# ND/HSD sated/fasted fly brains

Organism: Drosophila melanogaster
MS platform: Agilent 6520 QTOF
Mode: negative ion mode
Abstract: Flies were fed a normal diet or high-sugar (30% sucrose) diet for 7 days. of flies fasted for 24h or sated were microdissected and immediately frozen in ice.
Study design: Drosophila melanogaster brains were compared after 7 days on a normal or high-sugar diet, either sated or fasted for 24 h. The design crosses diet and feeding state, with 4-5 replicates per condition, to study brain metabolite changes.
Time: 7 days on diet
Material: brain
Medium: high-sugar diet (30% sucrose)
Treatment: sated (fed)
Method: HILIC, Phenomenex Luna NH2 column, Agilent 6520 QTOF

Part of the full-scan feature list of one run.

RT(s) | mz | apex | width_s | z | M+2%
1714 | 915.495 | 9.0e2 | 29 | - | -
1714 | 116.996 | 7.8e2 | 9 | - | -
1715 | 657.790 | 9.3e2 | 7 | - | -
1715 | 697.965 | 7.7e2 | 19 | - | -
1716 | 233.043 | 1.2e3 | 19 | - | -
1717 | 330.913 | 1.1e3 | 8 | - | -
1717 | 247.047 | 1.1e3 | 7 | - | -
1719 | 956.982 | 1.1e3 | 15 | - | -
1719 | 516.802 | 8.0e2 | 29 | - | -
1720 | 457.247 | 1.3e3 | 44 | 2 | -
1720 | 276.930 | 1.0e3 | 34 | - | -
1721 | 152.932 | 1.3e3 | 134 | - | -
1721 | 272.881 | 8.9e2 | 15 | - | -
1722 | 155.062 | 8.7e2 | 15 | - | -
1724 | 209.934 | 8.9e2 | 62 | - | -
1725 | 722.470 | 9.0e2 | 35 | - | -
1727 | 470.755 | 1.4e3 | 43 | - | -
1727 | 622.821 | 8.2e2 | 71 | - | -
1728 | 640.778 | 7.9e2 | 33 | - | -
1729 | 196.907 | 1.3e3 | 14 | - | -
1729 | 155.060 | 1.0e3 | 58 | - | -
1730 | 520.846 | 1.5e3 | 32 | - | -
1730 | 150.935 | 1.5e3 | 73 | - | -
1730 | 314.904 | 1.2e3 | 13 | - | -
1730 | 311.907 | 1.1e3 | 11 | - | -
1731 | 470.760 | 1.3e3 | 22 | 2 | -
1731 | 657.794 | 9.1e2 | 35 | - | -
1732 | 293.177 | 9.6e2 | 83 | - | -
1732 | 319.885 | 8.7e2 | 18 | - | -
1732 | 353.858 | 8.6e2 | 9 | - | -
1732 | 211.926 | 8.0e2 | 11 | - | -
1733 | 439.875 | 1.7e3 | 95 | - | -
1733 | 120.039 | 1.0e3 | 52 | - | -
1733 | 374.854 | 8.2e2 | 55 | - | -
1734 | 711.470 | 9.9e2 | 10 | - | -
1734 | 502.836 | 9.7e2 | 41 | - | -
1734 | 797.958 | 8.2e2 | 22 | 2 | -
1735 | 339.900 | 7.6e2 | 5 | - | -
1736 | 435.083 | 2.4e3 | 27 | 1 | -
1736 | 138.937 | 1.1e3 | 41 | - | -
1737 | 116.998 | 8.0e2 | 16 | - | -
1738 | 354.858 | 8.5e2 | 6 | - | -
1740 | 177.040 | 1.4e3 | 32 | - | -
1742 | 283.263 | 1.5e3 | 56 | - | -
1742 | 233.043 | 1.2e3 | 19 | - | -
1742 | 141.018 | 9.6e2 | 6 | - | -
1743 | 413.823 | 1.3e3 | 12 | - | -
1744 | 227.202 | 8.9e2 | 81 | - | -
1745 | 285.049 | 1.5e3 | 18 | - | -
1745 | 1015.983 | 9.3e2 | 102 | - | -
1745 | 272.880 | 8.7e2 | 11 | - | -
1745 | 330.981 | 8.6e2 | 22 | - | -
1745 | 199.168 | 8.1e2 | 34 | - | -
1747 | 173.076 | 1.2e3 | 10 | - | -
1748 | 710.973 | 1.6e3 | 177 | 1 | -
1748 | 330.913 | 1.0e3 | 48 | - | -
1748 | 379.911 | 7.9e2 | 38 | - | -
1750 | 152.934 | 8.7e2 | 12 | - | -
1751 | 212.917 | 8.2e2 | 8 | - | -
1752 | 413.857 | 1.1e3 | 6 | - | -
1753 | 274.880 | 2.6e3 | 35 | - | -
1753 | 997.014 | 7.6e2 | 95 | - | -
1754 | 372.866 | 7.9e2 | 56 | - | -
1755 | 272.883 | 8.4e2 | 27 | - | -
1757 | 417.074 | 1.0e3 | 24 | - | -
1760 | 150.938 | 1.4e3 | 8 | - | -
1761 | 233.047 | 1.2e3 | 16 | - | -
1762 | 176.045 | 2.8e3 | 353 | - | -
1762 | 285.047 | 1.6e3 | 47 | - | -
1762 | 711.478 | 1.2e3 | 126 | 2 | -
1762 | 141.016 | 9.0e2 | 30 | - | -
1763 | 120.040 | 1.1e3 | 28 | - | -
1763 | 174.056 | 9.5e2 | 12 | - | -
1763 | 247.048 | 8.9e2 | 25 | - | -
1764 | 520.844 | 1.0e3 | 8 | - | -
1765 | 285.098 | 1.5e3 | 35 | - | -
1765 | 116.996 | 8.0e2 | 9 | - | -
1765 | 312.982 | 7.9e2 | 30 | - | -
1766 | 455.835 | 1.6e3 | 62 | - | -
1766 | 293.176 | 9.6e2 | 21 | - | -
1766 | 596.810 | 8.9e2 | 12 | 1 | -
1767 | 417.079 | 8.6e2 | 13 | - | -
1768 | 314.901 | 1.1e3 | 25 | - | -
1768 | 114.926 | 1.0e3 | 40 | - | -
1768 | 276.928 | 7.5e2 | 25 | - | -
1769 | 259.921 | 1.6e3 | 57 | - | -
1769 | 235.181 | 1.2e3 | 35 | - | -
1769 | 434.971 | 8.6e2 | 111 | - | -
1769 | 339.897 | 8.4e2 | 49 | - | -
1769 | 810.460 | 8.2e2 | 24 | - | -
1770 | 257.924 | 1.9e3 | 29 | - | -
1770 | 186.973 | 1.6e3 | 32 | - | -
1770 | 134.972 | 1.2e3 | 55 | - | -
1770 | 287.911 | 1.1e3 | 17 | - | -
1771 | 285.100 | 1.3e3 | 7 | - | -
1771 | 356.995 | 1.1e3 | 96 | - | -
1771 | 253.020 | 1.0e3 | 72 | - | -
1771 | 330.917 | 9.6e2 | 6 | - | -
1771 | 174.060 | 9.1e2 | 23 | - | -
1772 | 520.847 | 1.1e3 | 84 | - | -
1773 | 353.857 | 8.1e2 | 26 | - | -
1773 | 209.065 | 8.0e2 | 5 | - | -
1774 | 177.043 | 9.9e2 | 7 | - | -
1775 | 413.823 | 1.4e3 | 42 | - | -
1776 | 177.039 | 9.6e2 | 8 | - | -
1776 | 374.855 | 8.3e2 | 10 | - | -
1776 | 554.813 | 7.6e2 | 13 | - | -
1777 | 810.962 | 8.9e2 | 30 | 1 | -
1777 | 612.785 | 8.3e2 | 60 | - | -
1780 | 517.846 | 1.3e3 | 7 | - | -
1780 | 434.098 | 7.5e2 | 15 | - | -
1781 | 293.177 | 8.1e2 | 22 | - | -
1781 | 174.056 | 7.8e2 | 9 | - | -
1783 | 1030.012 | 8.8e2 | 155 | - | -
1785 | 129.092 | 9.2e2 | 72 | - | -
1785 | 247.048 | 8.1e2 | 11 | - | -
1786 | 177.041 | 9.2e2 | 10 | - | -
1787 | 416.875 | 9.9e2 | 24 | - | -
1789 | 356.990 | 9.2e2 | 7 | - | -
1790 | 997.012 | 1.0e3 | 36 | - | -
1793 | 134.974 | 8.2e2 | 19 | - | -
1796 | 314.900 | 9.3e2 | 19 | - | -
1797 | 274.880 | 1.7e3 | 22 | - | -
1797 | 399.862 | 1.1e3 | 58 | - | -
1797 | 209.069 | 7.9e2 | 33 | - | -
1798 | 415.876 | 1.1e3 | 20 | - | -
1798 | 697.466 | 8.3e2 | 58 | - | -
1799 | 294.891 | 1.3e3 | 39 | - | -
1799 | 176.931 | 9.2e2 | 20 | - | -
1800 | 260.918 | 8.7e2 | 26 | - | -
1802 | 272.881 | 8.6e2 | 33 | - | -
1803 | 285.098 | 1.5e3 | 33 | - | -
1803 | 198.955 | 7.7e2 | 22 | - | -
1804 | 314.902 | 1.2e3 | 9 | - | -
1805 | 186.973 | 1.2e3 | 20 | - | -
1807 | 254.907 | 1.0e3 | 40 | - | -
1808 | 435.084 | 1.6e3 | 32 | 1 | -
1808 | 287.911 | 9.2e2 | 24 | - | -
1809 | 247.049 | 8.0e2 | 9 | - | -
1811 | 358.878 | 1.3e3 | 61 | - | -
1811 | 285.102 | 1.0e3 | 5 | - | -
1812 | 288.912 | 1.9e3 | 5 | - | -
1812 | 807.991 | 7.6e2 | 30 | - | -
1813 | 724.486 | 1.2e3 | 36 | - | -
1814 | 533.812 | 1.4e3 | 63 | - | -
1815 | 233.047 | 1.2e3 | 11 | - | -
1815 | 442.868 | 9.1e2 | 14 | - | -
1815 | 275.110 | 8.8e2 | 9 | - | -
1818 | 165.020 | 1.4e3 | 40 | - | -
1818 | 199.170 | 1.0e3 | 145 | - | -
1819 | 150.936 | 1.3e3 | 174 | - | -
1819 | 311.907 | 1.1e3 | 10 | - | -
1820 | 330.915 | 9.9e2 | 30 | - | -
1821 | 416.870 | 8.9e2 | 25 | - | -
1821 | 174.061 | 8.0e2 | 19 | - | -
1822 | 285.098 | 1.1e3 | 10 | - | -
1822 | 174.057 | 8.8e2 | 37 | - | -
1822 | 697.968 | 7.5e2 | 48 | - | -
1824 | 415.873 | 1.1e3 | 109 | - | -
1825 | 116.964 | 1.9e3 | 7 | - | -
1825 | 293.891 | 1.4e3 | 108 | - | -
1825 | 177.040 | 1.1e3 | 38 | - | -
1825 | 339.896 | 7.8e2 | 19 | - | -
1825 | 810.459 | 7.7e2 | 50 | - | -
1829 | 233.045 | 1.3e3 | 24 | - | -
1829 | 311.904 | 8.8e2 | 6 | - | -
1831 | 374.858 | 8.8e2 | 14 | - | -
1831 | 276.930 | 7.8e2 | 16 | - | -
1832 | 260.918 | 1.0e3 | 38 | - | -
1832 | 173.077 | 8.6e2 | 99 | - | -
1833 | 247.048 | 1.2e3 | 12 | - | -
1833 | 314.901 | 1.0e3 | 20 | - | -
1833 | 254.906 | 8.6e2 | 36 | - | -
1834 | 234.922 | 2.1e3 | 94 | - | -
1835 | 177.043 | 1.1e3 | 23 | - | -
1836 | 274.880 | 1.7e3 | 160 | - | -
1836 | 416.873 | 9.3e2 | 55 | - | -
1836 | 330.913 | 8.2e2 | 6 | - | -
1837 | 253.021 | 9.9e2 | 34 | - | -
1837 | 417.076 | 9.1e2 | 9 | - | -
1838 | 285.094 | 1.5e3 | 7 | - | -
1839 | 294.889 | 1.1e3 | 27 | - | -
1840 | 399.860 | 8.4e2 | 11 | - | -
1841 | 311.904 | 8.8e2 | 10 | - | -
1845 | 356.995 | 1.1e3 | 14 | - | -
1846 | 255.233 | 2.7e3 | 219 | - | -
1846 | 137.936 | 9.6e2 | 89 | - | -
1846 | 1034.991 | 9.6e2 | 35 | - | -
1847 | 186.973 | 1.1e3 | 37 | - | -
1847 | 287.909 | 8.4e2 | 39 | - | -
1847 | 209.065 | 8.2e2 | 12 | - | -
1849 | 98.952 | 1.3e3 | 46 | - | -
1851 | 171.138 | 1.7e3 | 94 | - | -
1851 | 1015.983 | 1.3e3 | 72 | - | -
1852 | 380.905 | 1.2e3 | 68 | - | -
1854 | 356.994 | 1.3e3 | 79 | - | -
1854 | 339.896 | 8.1e2 | 36 | - | -
1855 | 294.888 | 1.2e3 | 62 | - | -
1856 | 209.935 | 8.5e2 | 17 | - | -
1856 | 212.910 | 7.7e2 | 8 | - | -
